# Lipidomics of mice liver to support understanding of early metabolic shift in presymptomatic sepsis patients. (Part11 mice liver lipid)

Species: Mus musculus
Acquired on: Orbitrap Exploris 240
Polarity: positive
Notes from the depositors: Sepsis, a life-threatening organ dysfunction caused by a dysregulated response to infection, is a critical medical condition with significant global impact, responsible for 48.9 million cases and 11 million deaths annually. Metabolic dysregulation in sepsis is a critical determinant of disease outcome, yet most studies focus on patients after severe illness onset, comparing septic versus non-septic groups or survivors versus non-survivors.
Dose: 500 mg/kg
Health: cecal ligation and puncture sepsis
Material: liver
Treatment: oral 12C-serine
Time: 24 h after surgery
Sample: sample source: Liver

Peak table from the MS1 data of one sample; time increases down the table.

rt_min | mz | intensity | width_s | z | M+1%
16.86 | 703.709 | 1.8e5 | 3 | - | -
16.86 | 717.726 | 1.2e5 | 3 | - | -
16.91 | 1361.877 | 1.3e5 | 3 | 1 | 82
16.93 | 930.849 | 2.5e5 | 6 | 1 | 67
16.93 | 935.805 | 1.6e5 | 5 | 1 | 72
16.93 | 986.911 | 1.5e5 | 6 | 1 | 67
16.95 | 904.832 | 5.0e5 | 5 | 1 | 65
16.95 | 878.817 | 4.2e5 | 5 | 1 | 55
16.95 | 909.788 | 3.2e5 | 5 | 1 | 59
16.95 | 960.895 | 3.0e5 | 6 | 1 | 67
16.95 | 934.878 | 2.6e5 | 5 | 1 | 60
16.95 | 883.772 | 2.6e5 | 5 | 1 | 60
16.95 | 925.762 | 1.8e5 | 5 | 1 | 59
16.95 | 899.745 | 1.3e5 | 4 | 1 | 52
16.96 | 852.802 | 6.3e5 | 5 | 1 | 62
16.96 | 908.864 | 4.2e5 | 5 | 1 | 55
16.96 | 857.757 | 3.7e5 | 5 | 1 | 63
16.96 | 873.731 | 1.9e5 | 5 | 1 | 60
17.09 | 866.817 | 1.3e5 | 9 | 1 | 70
17.10 | 817.943 | 1.4e5 | 5 | - | -
17.20 | 885.788 | 2.9e5 | 5 | 1 | 59
17.21 | 880.832 | 4.7e5 | 4 | 1 | 54
17.21 | 936.896 | 3.0e5 | 4 | 1 | 62
17.21 | 901.762 | 1.5e5 | 4 | 1 | 62
17.30 | 894.848 | 1.2e5 | 7 | 1 | 52
17.44 | 964.926 | 2.2e5 | 6 | 1 | 68
17.44 | 914.823 | 1.7e5 | 4 | - | -
17.45 | 908.863 | 3.0e5 | 5 | 1 | 61
17.45 | 913.820 | 1.7e5 | 5 | - | -
17.55 | 922.879 | 1.3e5 | 7 | - | -
17.63 | 818.594 | 1.1e5 | 19 | - | -
17.65 | 992.958 | 1.1e5 | 8 | 1 | 79
17.67 | 936.895 | 1.5e5 | 7 | 1 | 80
18.07 | 772.568 | 1.2e5 | 14 | - | -
18.52 | 716.520 | 1.2e5 | 65 | - | -
18.56 | 769.564 | 1.4e5 | 5 | 1 | 55
18.77 | 473.377 | 1.7e5 | 136 | - | -
18.80 | 743.546 | 1.2e5 | 30 | - | -
18.85 | 338.342 | 2.7e5 | 203 | - | -
18.98 | 549.507 | 1.3e5 | 206 | - | -
19.02 | 801.587 | 1.3e5 | 6 | - | -
19.03 | 1034.678 | 1.3e5 | 233 | - | -
19.05 | 277.910 | 1.6e5 | 192 | - | -
19.07 | 287.200 | 1.2e5 | 120 | - | -
19.08 | 459.362 | 1.3e5 | 153 | - | -
19.09 | 798.263 | 1.4e5 | 17 | - | -
19.20 | 721.207 | 1.2e5 | 16 | - | -
19.47 | 817.609 | 1.5e5 | 8 | - | -
19.49 | 778.584 | 1.1e5 | 14 | - | -
19.53 | 811.105 | 1.5e5 | 113 | - | -
19.55 | 984.727 | 1.2e5 | 115 | - | -
19.63 | 784.574 | 1.1e5 | 15 | - | -
19.71 | 243.942 | 2.5e5 | 204 | - | -
19.82 | 371.241 | 6.8e5 | 259 | 1 | 22
19.82 | 748.544 | 1.3e5 | 20 | - | -
20.02 | 762.561 | 1.1e5 | 29 | - | -
20.04 | 701.860 | 1.2e5 | 10 | - | -
20.13 | 345.898 | 1.6e5 | 171 | - | -
20.21 | 695.023 | 1.2e5 | 69 | 2 | 59
20.22 | 751.556 | 1.2e5 | 62 | - | -
20.27 | 245.100 | 2.2e5 | 256 | - | -
20.29 | 665.499 | 1.5e5 | 71 | - | -
20.29 | 533.280 | 1.4e5 | 273 | - | -
20.34 | 682.180 | 1.2e5 | 30 | - | -
20.38 | 864.526 | 1.2e5 | 138 | - | -
20.39 | 720.874 | 2.2e5 | 8 | - | -
20.45 | 722.582 | 1.9e5 | 274 | - | -
20.45 | 926.687 | 1.3e5 | 18 | - | -
20.45 | 788.479 | 1.2e5 | 102 | - | -
20.50 | 898.168 | 1.2e5 | 222 | - | -
20.56 | 875.652 | 1.1e5 | 15 | - | -
20.58 | 856.638 | 1.1e5 | 54 | - | -
20.59 | 687.506 | 1.2e5 | 15 | - | -
20.60 | 424.364 | 1.6e5 | 273 | - | -
20.61 | 721.579 | 4.3e5 | 275 | - | -
20.63 | 681.845 | 1.2e5 | 13 | - | -
20.65 | 796.583 | 1.2e5 | 11 | - | -
20.65 | 779.248 | 1.2e5 | 14 | - | -
20.67 | 228.105 | 9.0e5 | 187 | - | -
20.71 | 897.666 | 1.2e5 | 135 | - | -
20.75 | 685.436 | 2.2e5 | 273 | - | -
20.78 | 218.920 | 1.8e5 | 179 | - | -
20.79 | 686.440 | 1.2e5 | 270 | - | -
20.81 | 662.833 | 1.2e5 | 43 | - | -
20.83 | 569.434 | 1.5e5 | 92 | - | -
20.84 | 748.545 | 1.3e5 | 12 | - | -
20.85 | 730.534 | 1.3e5 | 28 | - | -
20.86 | 294.939 | 2.4e5 | 170 | - | -
20.93 | 614.484 | 1.8e5 | 274 | - | -
20.97 | 216.923 | 4.8e5 | 243 | - | -
20.98 | 217.105 | 2.5e5 | 94 | - | -
20.98 | 488.873 | 2.4e5 | 33 | - | -
20.98 | 624.847 | 2.0e5 | 8 | - | -
20.98 | 352.898 | 1.8e5 | 63 | - | -
20.98 | 447.904 | 1.4e5 | 92 | - | -
20.99 | 304.300 | 4.0e5 | 8 | 1 | 24
20.99 | 420.885 | 2.8e5 | 95 | - | -
20.99 | 556.860 | 1.9e5 | 10 | - | -
20.99 | 332.331 | 1.9e5 | 6 | - | -
20.99 | 760.822 | 1.5e5 | 6 | - | -
21.00 | 340.932 | 2.0e5 | 7 | - | -
21.00 | 368.425 | 1.8e5 | 7 | - | -
21.00 | 692.835 | 1.5e5 | 7 | - | -
21.00 | 284.331 | 1.2e5 | 6 | - | -
21.00 | 204.957 | 1.1e5 | 9 | - | -
21.01 | 430.914 | 9.7e5 | 7 | 1 | 7
21.01 | 362.926 | 6.3e5 | 7 | 1 | 7
21.01 | 272.944 | 5.1e5 | 7 | 1 | 15
21.01 | 295.957 | 4.2e5 | 5 | - | -
21.01 | 408.919 | 3.6e5 | 7 | 1 | 22
21.01 | 544.894 | 2.4e5 | 6 | - | -
21.01 | 346.009 | 1.7e5 | 9 | - | -
21.01 | 310.009 | 1.3e5 | 5 | - | -
21.02 | 498.901 | 6.4e5 | 6 | 1 | 7
21.02 | 566.889 | 6.2e5 | 6 | - | -
21.02 | 634.876 | 5.1e5 | 6 | - | -
21.02 | 702.864 | 4.2e5 | 5 | - | -
21.02 | 242.925 | 2.9e5 | 7 | - | -
21.02 | 395.411 | 2.8e5 | 3 | 1 | 32
21.02 | 612.881 | 2.6e5 | 6 | 1 | 21
21.02 | 304.895 | 2.3e5 | 10 | - | -
21.02 | 838.840 | 2.3e5 | 5 | 1 | 20
21.02 | 476.907 | 2.0e5 | 7 | - | -
21.02 | 446.888 | 1.9e5 | 6 | - | -
21.02 | 440.870 | 1.7e5 | 6 | - | -
21.02 | 906.826 | 1.7e5 | 5 | - | -
21.02 | 582.863 | 1.5e5 | 5 | - | -
21.02 | 514.875 | 1.4e5 | 7 | - | -
21.02 | 497.981 | 1.4e5 | 3 | - | -
21.02 | 650.850 | 1.4e5 | 5 | - | -
21.02 | 497.480 | 1.3e5 | 3 | - | -
21.02 | 279.179 | 1.3e5 | 6 | - | -
21.02 | 816.845 | 1.2e5 | 6 | - | -
21.02 | 718.837 | 1.1e5 | 5 | - | -
21.03 | 288.922 | 7.4e5 | 13 | - | -
21.03 | 770.851 | 2.8e5 | 6 | - | -
21.03 | 560.871 | 2.5e5 | 5 | - | -
21.03 | 764.834 | 2.0e5 | 5 | 1 | 21
21.03 | 680.869 | 1.7e5 | 6 | - | -
21.03 | 748.856 | 1.6e5 | 6 | - | -
21.03 | 832.821 | 1.4e5 | 5 | 1 | 34
21.03 | 356.909 | 1.3e5 | 13 | - | -
21.03 | 378.900 | 1.2e5 | 7 | - | -
21.05 | 424.897 | 3.4e5 | 8 | - | -
21.05 | 492.884 | 2.5e5 | 7 | - | -
21.05 | 628.858 | 2.2e5 | 6 | - | -
21.05 | 696.846 | 2.1e5 | 5 | - | -
21.05 | 220.935 | 1.8e5 | 20 | - | -
21.05 | 572.846 | 1.2e5 | 5 | - | -
21.06 | 300.895 | 2.1e5 | 7 | - | -
21.06 | 436.871 | 1.4e5 | 6 | - | -
21.07 | 368.883 | 1.4e5 | 7 | - | -
21.07 | 504.859 | 1.4e5 | 6 | - | -
21.08 | 232.908 | 1.3e5 | 9 | - | -
21.15 | 362.866 | 1.3e5 | 14 | - | -
21.16 | 294.878 | 1.4e5 | 18 | - | -
21.36 | 736.543 | 3.1e5 | 4 | - | -
